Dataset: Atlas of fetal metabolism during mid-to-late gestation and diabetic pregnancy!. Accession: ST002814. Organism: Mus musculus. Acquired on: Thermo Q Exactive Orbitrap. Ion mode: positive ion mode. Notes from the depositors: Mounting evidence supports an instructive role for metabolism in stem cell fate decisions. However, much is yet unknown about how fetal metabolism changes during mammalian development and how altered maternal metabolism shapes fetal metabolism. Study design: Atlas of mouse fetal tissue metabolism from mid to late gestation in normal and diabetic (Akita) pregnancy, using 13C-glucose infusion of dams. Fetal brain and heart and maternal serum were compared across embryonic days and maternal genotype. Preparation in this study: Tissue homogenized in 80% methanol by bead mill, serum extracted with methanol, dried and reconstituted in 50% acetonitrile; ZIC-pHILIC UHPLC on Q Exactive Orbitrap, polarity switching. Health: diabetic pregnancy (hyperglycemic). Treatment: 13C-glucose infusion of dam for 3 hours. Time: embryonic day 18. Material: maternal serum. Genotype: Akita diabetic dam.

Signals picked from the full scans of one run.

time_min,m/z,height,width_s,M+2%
15.01,346.9806,4.6e4,119,-
15.01,160.0963,1.7e4,246,-
15.01,308.9985,8.0e3,84,-
15.01,541.0414,7.1e3,80,-
15.01,334.9597,6.4e3,94,-
15.01,104.0426,5.5e3,28,-
15.01,552.8328,5.1e3,46,-
15.01,344.8909,5.1e3,38,-
15.07,311.9437,1.4e4,119,-
15.07,257.9665,1.2e4,136,-
15.07,194.0976,8.4e3,112,-
15.07,223.9792,7.4e3,129,-
15.07,190.1433,7.1e3,172,-
15.07,376.9362,6.6e3,105,-
15.07,347.9646,6.1e3,94,-
15.07,180.1013,5.3e3,64,-
15.13,212.0145,3.5e4,80,-
15.13,212.1261,3.4e4,21,-
15.13,174.0004,2.2e4,133,-
15.13,373.9436,2.1e4,112,-
15.13,277.9564,1.7e4,136,-
15.13,313.9536,1.0e4,112,-
15.13,212.1110,7.5e3,196,-
15.13,173.1280,7.4e3,213,-
15.13,377.9235,7.2e3,133,-
15.13,251.9924,5.1e3,42,-
15.13,309.1645,5.0e3,76,-
15.13,134.0445,5.0e3,35,-
15.13,412.8861,4.9e3,25,-
15.13,511.9008,4.3e3,21,-
15.19,212.1783,2.4e4,45,-
15.19,275.9771,1.1e4,150,-
15.19,134.0808,5.5e3,64,-
15.19,253.9663,5.1e3,87,-
15.19,206.1018,4.2e3,14,-
15.25,351.9359,5.7e4,119,-
15.25,154.0439,2.1e4,311,-
15.25,240.0471,1.1e4,165,-
15.25,284.1957,1.0e4,182,-
15.25,355.9434,6.8e3,136,-
